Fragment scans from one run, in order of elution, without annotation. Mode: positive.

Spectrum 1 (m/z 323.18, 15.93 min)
picco 306.244: 41
picco 305.039: 999
picco 304.234: 78
picco 295.208: 48
picco 290.955: 36
picco 287.102: 114
picco 281.118: 32
picco 279.283: 45
picco 278.112: 60
picco 277.106: 165
picco 265.101: 34
picco 263.105: 24
picco 261.212: 176
picco 260.269: 155
picco 259.182: 39
picco 245.233: 40
picco 241.186: 28
picco 235.061: 46
picco 217.211: 45
picco 195.007: 25
picco 178.114: 38
picco 159.092: 32

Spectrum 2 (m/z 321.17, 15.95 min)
picco 304.137: 27
picco 303.044: 999
picco 293.008: 41
picco 285.130: 184
picco 279.184: 26
picco 277.108: 43
picco 276.118: 27
picco 275.233: 184
picco 263.171: 37
picco 261.221: 88
picco 259.088: 42
picco 257.185: 53
picco 247.198: 31
picco 243.125: 35
picco 233.120: 30
picco 229.222: 22
picco 219.048: 25

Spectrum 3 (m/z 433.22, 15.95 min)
picco 416.237: 70
picco 415.133: 999
picco 405.189: 28
picco 403.091: 26
picco 401.062: 35
picco 398.205: 29
picco 397.160: 150
picco 389.238: 70
picco 388.188: 60
picco 387.113: 160
picco 378.891: 21
picco 372.967: 61
picco 371.443: 24
picco 370.159: 31
picco 369.169: 76
picco 359.020: 23
picco 355.180: 34
picco 337.158: 31
picco 324.903: 25
picco 305.121: 39
picco 297.068: 26
picco 287.054: 43

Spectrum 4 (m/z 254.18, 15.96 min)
picco 237.010: 280
picco 236.059: 999
picco 235.057: 43
picco 226.139: 130
picco 222.262: 59
picco 219.192: 36
picco 218.074: 107
picco 212.257: 45
picco 210.912: 71
picco 210.069: 63
picco 209.200: 77
picco 208.072: 92
picco 194.119: 59
picco 182.087: 35
picco 179.932: 80
picco 168.072: 38
picco 164.183: 40
picco 162.193: 87
picco 152.134: 31
picco 148.106: 140
picco 130.023: 36
picco 102.058: 69

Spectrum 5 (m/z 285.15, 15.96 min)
picco 267.056: 999
picco 257.123: 182
picco 249.191: 145
picco 243.055: 109
picco 241.032: 46
picco 240.176: 48
picco 239.031: 211
picco 233.042: 42
picco 229.145: 83
picco 226.993: 44
picco 225.123: 68
picco 223.136: 133
picco 221.158: 64
picco 217.115: 41
picco 215.139: 39
picco 211.182: 38
picco 203.196: 41
picco 197.007: 198
picco 194.973: 39
picco 189.108: 43
picco 187.134: 43
picco 183.064: 37

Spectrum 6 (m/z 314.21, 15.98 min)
picco 299.315: 30
picco 297.154: 334
picco 296.103: 999
picco 286.189: 166
picco 282.156: 46
picco 278.086: 107
picco 273.049: 38
picco 272.164: 112
picco 270.023: 144
picco 269.033: 497
picco 268.141: 164
picco 258.175: 72
picco 256.245: 41
picco 251.052: 929
picco 240.079: 42
picco 229.143: 40
picco 228.183: 42
picco 226.115: 40
picco 218.252: 32
picco 201.057: 49
picco 198.191: 45
picco 161.070: 37

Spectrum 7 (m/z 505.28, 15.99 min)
picco 495.438: 25
picco 488.172: 110
picco 487.112: 999
picco 477.013: 34
picco 475.149: 21
picco 473.259: 25
picco 470.087: 38
picco 469.073: 188
picco 461.110: 89
picco 460.092: 35
picco 459.245: 153
picco 451.107: 23
picco 450.142: 26
picco 444.996: 44
picco 443.376: 42
picco 441.257: 75
picco 432.886: 24
picco 427.068: 31
picco 404.943: 28
picco 377.067: 29
picco 347.061: 40
picco 231.271: 21

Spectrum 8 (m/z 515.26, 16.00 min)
picco 498.239: 65
picco 497.202: 999
picco 496.431: 63
picco 487.325: 38
picco 486.553: 23
picco 479.161: 190
picco 471.180: 90
picco 469.162: 93
picco 467.361: 22
picco 461.345: 36
picco 453.173: 51
picco 452.251: 30
picco 451.079: 49
picco 441.229: 34
picco 437.079: 26
picco 433.075: 58
picco 401.316: 24
picco 387.148: 25
picco 384.867: 22
picco 359.327: 196
picco 331.351: 112
picco 243.109: 21

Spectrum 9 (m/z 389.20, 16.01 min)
picco 372.052: 50
picco 371.141: 999
picco 361.136: 108
picco 357.112: 29
picco 353.257: 175
picco 352.707: 36
picco 347.098: 79
picco 346.032: 110
picco 345.167: 116
picco 344.198: 42
picco 343.127: 234
picco 329.253: 90
picco 327.079: 94
picco 325.309: 59
picco 313.276: 39
picco 307.197: 44
picco 301.200: 49
picco 291.130: 26
picco 285.131: 25
picco 261.193: 26
picco 231.131: 31
picco 213.106: 23

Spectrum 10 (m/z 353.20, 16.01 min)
picco 336.137: 88
picco 335.141: 999
picco 334.200: 33
picco 326.192: 26
picco 325.187: 66
picco 316.992: 191
picco 309.081: 55
picco 308.065: 55
picco 307.016: 138
picco 294.988: 28
picco 293.130: 26
picco 291.237: 30
picco 289.084: 35
picco 279.039: 25
picco 277.051: 29
picco 268.951: 27
picco 263.160: 27
picco 249.074: 30
picco 225.027: 31
picco 221.158: 27
picco 197.099: 27
picco 189.170: 31

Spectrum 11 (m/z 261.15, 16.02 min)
picco 261.148: 121
picco 246.092: 43
picco 244.199: 38
picco 243.023: 999
picco 242.104: 40
picco 233.117: 145
picco 225.238: 89
picco 219.058: 253
picco 218.121: 40
picco 217.113: 58
picco 215.134: 349
picco 205.147: 117
picco 203.232: 31
picco 201.100: 332
picco 199.220: 35
picco 197.108: 39
picco 191.107: 97
picco 187.025: 90
picco 173.010: 65
picco 160.905: 52
picco 159.038: 49
picco 155.992: 31

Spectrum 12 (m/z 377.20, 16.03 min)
picco 360.010: 94
picco 359.090: 999
picco 358.216: 181
picco 349.135: 35
picco 341.139: 141
picco 340.159: 26
picco 333.019: 81
picco 332.189: 37
picco 331.039: 219
picco 330.150: 22
picco 323.141: 32
picco 317.039: 65
picco 315.140: 54
picco 313.236: 77
picco 303.196: 32
picco 301.172: 33
picco 295.206: 36
picco 289.158: 29
picco 271.081: 35
picco 250.138: 25
picco 249.131: 26
picco 172.961: 24

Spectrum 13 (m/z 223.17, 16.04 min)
picco 205.040: 999
picco 195.049: 40
picco 187.092: 91
picco 181.052: 43
picco 177.072: 124
picco 165.141: 33
picco 163.071: 327
picco 153.079: 27
picco 134.992: 107

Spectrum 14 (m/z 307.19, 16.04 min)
picco 307.187: 41
picco 290.165: 60
picco 289.133: 999
picco 288.227: 33
picco 279.093: 39
picco 275.066: 40
picco 271.128: 123
picco 265.170: 40
picco 263.148: 27
picco 262.209: 28
picco 261.035: 111
picco 251.054: 28
picco 249.188: 40
picco 248.191: 20
picco 247.066: 88
picco 243.112: 74
picco 229.055: 29
picco 219.144: 52
picco 191.172: 35
picco 179.142: 32

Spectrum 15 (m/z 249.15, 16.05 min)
picco 234.253: 23
picco 232.160: 58
picco 231.088: 999
picco 230.035: 23
picco 221.030: 98
picco 213.139: 59
picco 207.017: 91
picco 205.154: 71
picco 204.150: 22
picco 203.052: 175
picco 193.082: 70
picco 191.204: 34
picco 189.159: 114
picco 187.187: 36
picco 184.997: 32
picco 177.091: 24
picco 175.031: 80
picco 173.165: 24
picco 165.080: 20
picco 160.947: 40
picco 147.015: 25

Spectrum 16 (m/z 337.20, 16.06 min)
picco 320.125: 28
picco 319.110: 999
picco 318.313: 22
picco 309.270: 76
picco 305.288: 39
picco 301.144: 158
picco 293.112: 28
picco 292.315: 31
picco 291.256: 120
picco 279.185: 26
picco 277.100: 79
picco 275.181: 24
picco 273.098: 43
picco 263.181: 23
picco 259.099: 20
picco 257.082: 36
picco 251.079: 33
picco 237.041: 35
picco 233.002: 25
picco 231.160: 36

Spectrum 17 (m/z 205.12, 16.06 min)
picco 190.142: 29
picco 188.065: 36
picco 187.081: 884
picco 177.132: 141
picco 169.061: 88
picco 163.072: 999
picco 161.122: 80
picco 158.995: 227
picco 149.078: 40
picco 147.038: 54
picco 145.106: 197
picco 137.131: 31
picco 135.087: 48
picco 126.988: 43
picco 121.029: 36
picco 108.896: 55
picco 107.090: 25
picco 96.930: 26
picco 94.943: 175
picco 86.927: 61

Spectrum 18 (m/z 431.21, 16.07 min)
picco 414.026: 115
picco 413.081: 999
picco 412.209: 76
picco 403.285: 37
picco 401.238: 39
picco 395.224: 172
picco 394.220: 46
picco 388.187: 24
picco 387.183: 134
picco 386.203: 37
picco 385.230: 163
picco 383.253: 28
picco 377.042: 36
picco 371.079: 50
picco 369.110: 52
picco 368.289: 28
picco 367.189: 116
picco 356.790: 26
picco 351.084: 23
picco 349.053: 84
picco 343.198: 30
picco 311.189: 45

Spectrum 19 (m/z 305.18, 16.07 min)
picco 288.052: 55
picco 287.108: 999
picco 277.172: 72
picco 273.194: 21
picco 269.117: 133
picco 263.046: 109
picco 261.230: 35
picco 259.124: 154
picco 247.093: 47
picco 245.233: 94
picco 243.044: 34
picco 241.158: 85
picco 231.057: 25
picco 227.050: 24
picco 221.114: 24
picco 217.244: 38
picco 212.903: 22
picco 205.056: 22
picco 178.218: 23

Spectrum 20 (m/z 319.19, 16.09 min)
picco 302.069: 47
picco 301.114: 999
picco 291.121: 46
picco 283.150: 206
picco 277.018: 44
picco 275.200: 39
picco 273.142: 170
picco 269.094: 24
picco 265.120: 42
picco 263.073: 27
picco 261.120: 32
picco 259.135: 75
picco 257.055: 36
picco 255.110: 74
picco 245.149: 64
picco 235.075: 21
picco 217.140: 23
picco 203.261: 23

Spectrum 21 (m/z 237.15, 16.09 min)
picco 219.060: 999
picco 208.996: 75
picco 201.114: 79
picco 195.011: 249
picco 194.024: 56
picco 193.087: 79
picco 191.121: 166
picco 180.098: 23
picco 179.061: 43
picco 178.029: 24
picco 177.050: 243
picco 175.095: 28
picco 173.114: 26
picco 167.134: 29
picco 165.045: 33
picco 163.146: 31
picco 161.131: 26
picco 159.097: 26
picco 153.154: 59
picco 149.058: 24
picco 139.091: 25
picco 108.928: 26

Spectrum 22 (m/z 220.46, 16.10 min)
picco 206.100: 140
picco 205.174: 79
picco 204.035: 201
picco 203.049: 999
picco 201.996: 871
picco 192.969: 237
picco 192.058: 415
picco 179.065: 434
picco 178.015: 348
picco 177.018: 188
picco 176.048: 146
picco 175.085: 126
picco 174.150: 145
picco 164.984: 154
picco 164.054: 91
picco 163.165: 54
picco 162.096: 151
picco 161.096: 217
picco 160.109: 151
picco 138.134: 53
picco 135.180: 56
picco 121.007: 72

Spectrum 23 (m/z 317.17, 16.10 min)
picco 299.130: 999
picco 289.042: 64
picco 287.249: 29
picco 281.160: 159
picco 275.084: 48
picco 273.181: 31
picco 272.168: 28
picco 271.100: 217
picco 261.074: 42
picco 258.939: 35
picco 257.201: 114
picco 255.222: 44
picco 253.081: 81
picco 246.974: 34
picco 245.098: 28
picco 243.255: 91
picco 239.095: 35
picco 229.013: 36
picco 217.212: 43
picco 215.186: 50
picco 175.104: 32
picco 147.161: 23

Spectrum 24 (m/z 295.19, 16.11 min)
picco 277.924: 26
picco 277.026: 999
picco 276.136: 37
picco 267.154: 75
picco 265.163: 37
picco 259.069: 158
picco 253.048: 63
picco 252.021: 30
picco 251.143: 40
picco 248.979: 121
picco 236.988: 48
picco 235.188: 107
picco 233.267: 22
picco 231.101: 29
picco 227.048: 25
picco 217.099: 27
picco 211.092: 31

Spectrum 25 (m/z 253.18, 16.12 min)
picco 235.102: 999
picco 225.064: 78
picco 221.108: 31
picco 217.133: 139
picco 211.156: 53
picco 209.119: 46
picco 207.174: 64
picco 197.122: 34
picco 194.158: 32
picco 193.171: 78
picco 191.110: 21
picco 189.178: 23
picco 182.999: 21
picco 181.142: 21
picco 178.993: 27
picco 175.053: 37
picco 163.011: 99
picco 141.029: 50
picco 126.911: 25
picco 124.963: 52
picco 123.054: 39

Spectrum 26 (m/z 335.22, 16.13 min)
picco 317.903: 42
picco 317.120: 999
picco 306.985: 45
picco 299.057: 230
picco 293.207: 22
picco 291.131: 73
picco 290.156: 27
picco 289.106: 138
picco 281.136: 31
picco 275.040: 59
picco 273.051: 30
picco 271.218: 73
picco 260.993: 31
picco 257.194: 24
picco 235.040: 25
picco 207.166: 29

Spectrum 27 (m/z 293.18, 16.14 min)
picco 276.108: 62
picco 275.081: 999
picco 274.130: 48
picco 265.121: 122
picco 261.164: 52
picco 257.047: 93
picco 255.155: 31
picco 251.090: 54
picco 250.231: 24
picco 249.185: 60
picco 247.071: 184
picco 237.011: 27
picco 233.012: 93
picco 231.036: 39
picco 229.118: 46
picco 220.203: 83
picco 219.075: 185
picco 215.058: 36
picco 210.971: 65
picco 205.131: 24
picco 203.041: 26
picco 180.071: 46

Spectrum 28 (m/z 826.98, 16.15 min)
picco 809.217: 999
picco 808.140: 885
picco 791.097: 229
picco 789.862: 310
picco 783.223: 106
picco 782.388: 325
picco 781.693: 166
picco 781.055: 171
picco 780.304: 98
picco 772.648: 93
picco 765.519: 154
picco 754.260: 150
picco 747.983: 135
picco 746.312: 95
picco 729.254: 92
picco 661.185: 85
picco 644.225: 93
picco 501.508: 106
picco 492.477: 67
picco 448.208: 105
picco 425.463: 100
picco 346.156: 84

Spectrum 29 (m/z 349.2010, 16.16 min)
picco 331.949: 56
picco 331.036: 999
picco 330.132: 33
picco 320.962: 49
picco 313.064: 161
picco 306.952: 20
picco 305.272: 53
picco 304.149: 34
picco 303.147: 166
picco 295.043: 25
picco 289.201: 44
picco 287.257: 48
picco 285.145: 48
picco 275.113: 44
picco 273.154: 23
picco 271.164: 26
picco 252.938: 33
picco 239.121: 25
picco 233.050: 22
picco 221.066: 29
picco 207.050: 28
picco 201.022: 22

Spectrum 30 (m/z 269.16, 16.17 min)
picco 251.014: 999
picco 241.072: 64
picco 233.122: 84
picco 226.998: 36
picco 225.165: 30
picco 223.017: 79
picco 219.116: 112
picco 217.232: 52
picco 209.202: 27
picco 207.169: 35
picco 201.095: 161
picco 198.998: 44
picco 197.018: 26
picco 193.029: 31
picco 191.003: 37
picco 179.174: 37
picco 163.070: 30
picco 159.014: 44
picco 147.083: 52
picco 145.002: 29
picco 137.147: 24
picco 134.893: 27

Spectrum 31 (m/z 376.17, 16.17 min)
picco 359.145: 87
picco 358.081: 408
picco 357.172: 259
picco 340.983: 34
picco 340.172: 35
picco 339.121: 46
picco 333.904: 21
picco 333.200: 20
picco 331.023: 79
picco 330.108: 82
picco 329.116: 40
picco 317.242: 26
picco 313.136: 34
picco 312.146: 999
picco 311.316: 25
picco 284.294: 28
picco 121.941: 55

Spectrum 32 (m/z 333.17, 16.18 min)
picco 316.139: 72
picco 315.074: 999
picco 314.298: 46
picco 305.141: 56
picco 297.092: 181
picco 291.077: 60
picco 289.134: 35
picco 288.115: 23
picco 287.165: 174
picco 273.259: 54
picco 271.220: 40
picco 269.144: 99
picco 259.148: 44
picco 255.104: 31
picco 251.106: 54
picco 244.937: 27
picco 235.162: 37
picco 207.107: 43
picco 203.152: 33
picco 177.120: 27
picco 173.043: 28

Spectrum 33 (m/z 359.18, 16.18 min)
picco 342.054: 54
picco 341.140: 999
picco 340.253: 80
picco 331.297: 31
picco 326.996: 67
picco 323.133: 141
picco 316.255: 26
picco 315.196: 55
picco 314.210: 64
picco 313.232: 117
picco 305.339: 51
picco 303.192: 29
picco 301.291: 36
picco 299.277: 43
picco 296.164: 22
picco 295.036: 77
picco 285.255: 31
picco 281.119: 31
picco 279.264: 30
picco 271.111: 26
picco 257.083: 31
picco 225.036: 28

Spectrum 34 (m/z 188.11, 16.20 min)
picco 173.029: 86
picco 171.104: 41
picco 169.991: 692
picco 160.084: 98
picco 156.031: 65
picco 151.989: 155
picco 145.974: 999
picco 144.831: 32
picco 142.068: 130
picco 132.065: 234
picco 129.108: 56
picco 128.141: 100
picco 125.928: 245
picco 114.030: 446
picco 110.922: 71
picco 103.958: 85
picco 102.062: 131
picco 89.005: 353
picco 86.996: 36
picco 85.875: 37
picco 71.903: 442
picco 59.888: 39

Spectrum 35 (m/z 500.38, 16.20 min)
picco 483.140: 999
picco 482.106: 492
picco 472.055: 21
picco 465.065: 108
picco 464.182: 110
picco 458.031: 23
picco 457.247: 77
picco 456.247: 85
picco 455.019: 73
picco 454.218: 38
picco 439.195: 48
picco 438.015: 52
picco 437.189: 71
picco 436.115: 24
picco 418.275: 20
picco 416.070: 21
picco 400.002: 38
picco 392.346: 21
picco 373.246: 46
picco 290.940: 20

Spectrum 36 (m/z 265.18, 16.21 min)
picco 248.027: 28
picco 247.123: 999
picco 237.088: 115
picco 229.174: 79
picco 223.094: 55
picco 221.176: 29
picco 219.146: 242
picco 209.159: 27
picco 207.128: 40
picco 205.065: 257
picco 202.994: 31
picco 193.083: 36
picco 191.107: 75
picco 187.234: 44
picco 177.218: 37
picco 163.088: 38
picco 121.139: 21

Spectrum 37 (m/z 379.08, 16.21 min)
picco 362.141: 64
picco 361.103: 999
picco 360.175: 269
picco 347.095: 51
picco 343.183: 187
picco 342.050: 32
picco 335.230: 81
picco 334.142: 44
picco 333.140: 247
picco 329.092: 37
picco 325.215: 34
picco 319.291: 49
picco 317.137: 44
picco 316.212: 34
picco 315.152: 179
picco 314.162: 327
picco 311.993: 38
picco 301.079: 44
picco 251.150: 133
picco 233.185: 42
picco 209.028: 28
picco 121.956: 33

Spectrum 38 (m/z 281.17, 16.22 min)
picco 264.134: 44
picco 262.997: 999
picco 262.201: 21
picco 253.064: 104
picco 249.057: 65
picco 245.084: 190
picco 239.146: 53
picco 237.213: 53
picco 235.147: 156
picco 225.094: 25
picco 221.113: 64
picco 219.138: 40
picco 217.098: 34
picco 203.053: 23
picco 179.127: 27

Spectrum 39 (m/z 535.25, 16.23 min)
picco 518.074: 251
picco 517.181: 999
picco 516.389: 289
picco 503.150: 42
picco 500.161: 32
picco 499.264: 323
picco 498.430: 60
picco 491.303: 108
picco 490.001: 51
picco 489.206: 172
picco 481.151: 114
picco 476.258: 46
picco 475.047: 36
picco 473.267: 50
picco 471.184: 101
picco 463.176: 63
picco 461.346: 34
picco 436.139: 58
picco 427.224: 34
picco 418.866: 34
picco 395.145: 44
picco 253.278: 34

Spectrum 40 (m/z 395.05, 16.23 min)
picco 378.082: 47
picco 377.116: 999
picco 376.143: 196
picco 367.202: 59
picco 363.194: 41
picco 359.082: 138
picco 351.239: 78
picco 350.185: 105
picco 349.090: 210
picco 341.311: 49
picco 337.217: 40
picco 333.158: 37
picco 331.240: 112
picco 319.049: 40
picco 313.221: 43
picco 305.154: 29
picco 291.351: 29
picco 289.128: 39
picco 268.166: 33
picco 267.169: 33
picco 249.172: 44
picco 199.027: 31

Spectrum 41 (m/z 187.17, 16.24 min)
picco 172.170: 44
picco 169.085: 999
picco 159.122: 263
picco 151.006: 391
picco 146.008: 73
picco 144.995: 218
picco 143.101: 36
picco 130.995: 70
picco 124.939: 41
picco 114.911: 22
picco 97.020: 60
picco 94.944: 80
picco 87.901: 42
picco 82.884: 27

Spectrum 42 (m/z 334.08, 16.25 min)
picco 317.133: 207
picco 316.124: 999
picco 315.061: 995
picco 306.056: 233
picco 305.167: 233
picco 298.055: 198
picco 297.143: 172
picco 289.178: 126
picco 288.206: 368
picco 287.208: 304
picco 272.054: 182
picco 271.150: 137

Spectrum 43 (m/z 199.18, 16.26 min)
picco 182.081: 23
picco 180.932: 266
picco 171.011: 92
picco 163.065: 30
picco 157.166: 60
picco 153.133: 51
picco 148.988: 26
picco 143.106: 31
picco 120.999: 30
picco 117.065: 110
picco 99.941: 371
picco 97.992: 23
picco 96.988: 24
picco 73.935: 999
picco 71.992: 48

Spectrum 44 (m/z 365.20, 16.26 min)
picco 348.151: 153
picco 347.095: 999
picco 346.064: 89
picco 337.124: 22
picco 330.115: 40
picco 329.119: 157
picco 321.184: 52
picco 320.048: 45
picco 319.132: 215
picco 311.207: 29
picco 307.004: 43
picco 305.161: 55
picco 303.293: 24
picco 301.271: 56
picco 291.152: 22
picco 289.100: 22
picco 287.077: 25
picco 283.207: 25
picco 277.220: 39
picco 275.241: 22
picco 252.035: 24
picco 249.273: 21

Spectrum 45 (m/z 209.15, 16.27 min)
picco 194.020: 52
picco 192.044: 47
picco 191.074: 999
picco 181.045: 129
picco 173.134: 125
picco 167.024: 149
picco 164.857: 36
picco 163.082: 134
picco 153.048: 44
picco 151.038: 65
picco 149.013: 258
picco 146.860: 45
picco 138.999: 55
picco 135.066: 26
picco 132.969: 23
picco 121.036: 42
picco 111.069: 29
picco 98.907: 37

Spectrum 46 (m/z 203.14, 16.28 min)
picco 188.037: 29
picco 185.079: 999
picco 175.199: 115
picco 161.105: 167
picco 159.083: 59
picco 157.197: 111
picco 147.054: 26
picco 145.001: 278
picco 142.979: 88
picco 133.076: 63
picco 119.106: 60
picco 104.938: 131

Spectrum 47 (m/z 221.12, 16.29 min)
picco 203.945: 37
picco 203.041: 489
picco 193.069: 73
picco 179.175: 79
picco 177.118: 22
picco 175.043: 79
picco 165.060: 22
picco 163.026: 41
picco 160.993: 71
picco 147.183: 21
picco 137.027: 999
picco 133.170: 21

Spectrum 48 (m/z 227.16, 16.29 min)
picco 212.046: 41
picco 209.969: 36
picco 209.018: 999
picco 199.191: 132
picco 197.083: 23
picco 195.025: 33
picco 191.022: 85
picco 184.965: 129
picco 183.090: 27
picco 181.060: 74
picco 171.048: 56
picco 168.027: 57
picco 167.178: 55
picco 158.976: 22
picco 105.048: 21
picco 99.071: 28
picco 77.082: 21

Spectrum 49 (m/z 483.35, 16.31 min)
picco 473.856: 40
picco 467.045: 37
picco 466.062: 267
picco 465.113: 999
picco 464.191: 75
picco 456.143: 34
picco 452.100: 46
picco 448.261: 37
picco 447.074: 219
picco 440.347: 34
picco 439.112: 62
picco 437.975: 53
picco 437.135: 89
picco 429.263: 58
picco 424.330: 55
picco 419.285: 59
picco 409.175: 37
picco 357.213: 37
picco 309.108: 80
picco 290.860: 45
picco 232.943: 147
picco 174.875: 90

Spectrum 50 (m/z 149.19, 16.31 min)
picco 131.835: 109
picco 130.987: 318
picco 122.143: 78
picco 120.986: 842
picco 107.990: 297
picco 107.025: 999
picco 95.084: 47
picco 92.984: 289
picco 79.006: 29
picco 68.979: 73

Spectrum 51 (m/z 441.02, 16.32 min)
picco 424.078: 76
picco 423.173: 999
picco 422.166: 385
picco 413.268: 63
picco 405.092: 210
picco 398.206: 36
picco 397.125: 70
picco 395.086: 159
picco 394.084: 111
picco 387.178: 40
picco 380.278: 43
picco 379.098: 62
picco 377.069: 107
picco 361.172: 42
picco 359.249: 62
picco 349.132: 42
picco 344.882: 47
picco 331.285: 63
picco 314.106: 37
picco 313.281: 57
picco 295.228: 60
picco 274.936: 47

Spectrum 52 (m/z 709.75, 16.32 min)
picco 701.115: 65
picco 693.189: 42
picco 692.193: 227
picco 691.199: 999
picco 680.621: 68
picco 678.150: 65
picco 677.186: 70
picco 673.966: 90
picco 673.029: 70
picco 665.158: 139
picco 663.090: 87
picco 648.096: 90
picco 647.311: 45
picco 629.387: 67
picco 610.341: 67
picco 585.396: 60
picco 548.866: 58
picco 529.579: 50
picco 443.167: 73
picco 378.190: 54
picco 377.042: 272
picco 243.020: 55

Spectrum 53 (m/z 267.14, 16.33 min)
picco 252.258: 30
picco 249.068: 999
picco 240.185: 28
picco 239.173: 27
picco 225.082: 107
picco 224.228: 30
picco 211.235: 21
picco 206.985: 69
picco 193.907: 46
picco 193.132: 41
picco 180.869: 70
picco 178.929: 26
picco 177.156: 72
picco 173.169: 24
picco 165.143: 43
picco 163.143: 36

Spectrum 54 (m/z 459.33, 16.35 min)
picco 442.119: 78
picco 441.086: 999
picco 440.399: 104
picco 438.333: 29
picco 423.207: 200
picco 422.469: 44
picco 415.239: 97
picco 414.232: 28
picco 413.188: 141
picco 397.231: 31
picco 395.228: 65
picco 393.447: 34
picco 391.033: 31
picco 380.688: 35
picco 377.452: 32
picco 369.200: 26
picco 359.034: 31
picco 351.305: 35
picco 349.270: 36
picco 311.073: 39
picco 307.368: 34
picco 158.976: 35

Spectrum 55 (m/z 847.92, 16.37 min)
picco 830.121: 233
picco 829.124: 999
picco 816.216: 156
picco 815.091: 151
picco 804.241: 178
picco 787.152: 82
picco 772.147: 145
picco 668.306: 110
picco 645.113: 55
picco 613.033: 58
picco 590.247: 92
picco 565.033: 112
picco 518.885: 102
picco 515.614: 97
picco 509.292: 61
picco 494.490: 142
picco 491.232: 81
picco 458.367: 72
picco 457.124: 168
picco 423.031: 80
picco 334.182: 111
picco 333.200: 64

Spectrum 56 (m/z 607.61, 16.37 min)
picco 590.434: 135
picco 589.868: 363
picco 589.135: 999
picco 579.285: 62
picco 571.440: 124
picco 565.415: 95
picco 563.385: 120
picco 562.209: 115
picco 561.105: 182
picco 554.345: 64
picco 553.384: 66
picco 549.482: 97
picco 547.172: 73
picco 544.886: 128
picco 543.174: 161
picco 535.463: 214
picco 522.990: 61
picco 471.134: 146
picco 415.256: 61
picco 376.252: 78
picco 331.349: 91
picco 275.329: 103

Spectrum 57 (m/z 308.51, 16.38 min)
picco 292.236: 25
picco 291.110: 280
picco 290.104: 999
picco 288.068: 51
picco 281.258: 33
picco 280.331: 104
picco 275.778: 47
picco 264.175: 69
picco 263.066: 97
picco 251.145: 117
picco 225.171: 29
picco 200.013: 36
picco 193.129: 35
picco 154.175: 24
picco 135.113: 22
picco 109.949: 26

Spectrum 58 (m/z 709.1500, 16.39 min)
picco 691.750: 29
picco 691.107: 999
picco 690.320: 110
picco 680.664: 130
picco 677.314: 102
picco 674.555: 31
picco 673.250: 72
picco 665.542: 224
picco 663.089: 138
picco 655.042: 36
picco 649.111: 34
picco 583.124: 38
picco 559.513: 72
picco 540.194: 39
picco 536.173: 105
picco 463.008: 41
picco 423.008: 132
picco 376.952: 755
picco 373.210: 36
picco 338.372: 39
picco 333.145: 79
picco 307.031: 123

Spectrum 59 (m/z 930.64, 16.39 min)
picco 913.784: 847
picco 911.995: 533
picco 881.062: 999
picco 876.494: 855
picco 849.554: 609
picco 842.069: 563
picco 820.289: 260
picco 814.250: 69
picco 811.638: 909
picco 738.000: 141
picco 627.984: 533
picco 602.114: 143
picco 551.475: 439
picco 334.397: 400
picco 333.008: 332

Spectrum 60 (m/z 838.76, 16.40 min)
picco 821.095: 299
picco 820.414: 812
picco 819.862: 999
picco 806.258: 438
picco 803.128: 118
picco 795.083: 29
picco 794.495: 243
picco 793.930: 204
picco 775.951: 156
picco 770.616: 156
picco 766.119: 84
picco 741.225: 221
picco 735.423: 400
picco 720.232: 171
picco 706.917: 35
picco 622.249: 542
picco 546.119: 215
picco 486.461: 126
picco 387.048: 109
picco 356.000: 38
picco 334.157: 434

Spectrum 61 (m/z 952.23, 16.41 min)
picco 935.659: 139
picco 934.167: 203
picco 933.387: 999
picco 921.285: 121
picco 907.235: 314
picco 814.288: 37
picco 744.728: 167
picco 735.447: 112
picco 648.908: 146
picco 640.524: 48
picco 596.219: 52
picco 586.971: 142
picco 335.103: 163
picco 332.833: 123

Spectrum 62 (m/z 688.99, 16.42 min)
picco 671.869: 199
picco 671.114: 305
picco 670.175: 379
picco 661.407: 77
picco 653.291: 60
picco 652.240: 71
picco 645.361: 55
picco 644.840: 170
picco 642.984: 108
picco 628.220: 77
picco 599.439: 120
picco 597.435: 79
picco 578.305: 55
picco 545.312: 56
picco 514.226: 63
picco 497.148: 50
picco 495.681: 107
picco 422.917: 50
picco 357.063: 148
picco 356.135: 693
picco 354.977: 999
picco 333.235: 101

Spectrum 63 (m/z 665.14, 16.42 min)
picco 647.150: 999
picco 646.283: 678
picco 636.261: 127
picco 629.164: 307
picco 628.252: 366
picco 623.005: 106
picco 620.980: 555
picco 620.252: 151
picco 619.262: 356
picco 611.051: 227
picco 604.391: 69
picco 602.508: 121
picco 598.347: 63
picco 587.469: 94
picco 586.099: 84
picco 577.563: 147
picco 575.420: 72
picco 516.266: 70
picco 443.307: 81
picco 428.925: 70
picco 422.233: 65
picco 325.009: 93

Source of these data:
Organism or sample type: Ircinia campana
MS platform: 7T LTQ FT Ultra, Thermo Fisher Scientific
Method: reverse phase LC, positive ESI, FT-ICR
Treatment: exhalent seawater
Setting: near-shore hard bottom reef
Material: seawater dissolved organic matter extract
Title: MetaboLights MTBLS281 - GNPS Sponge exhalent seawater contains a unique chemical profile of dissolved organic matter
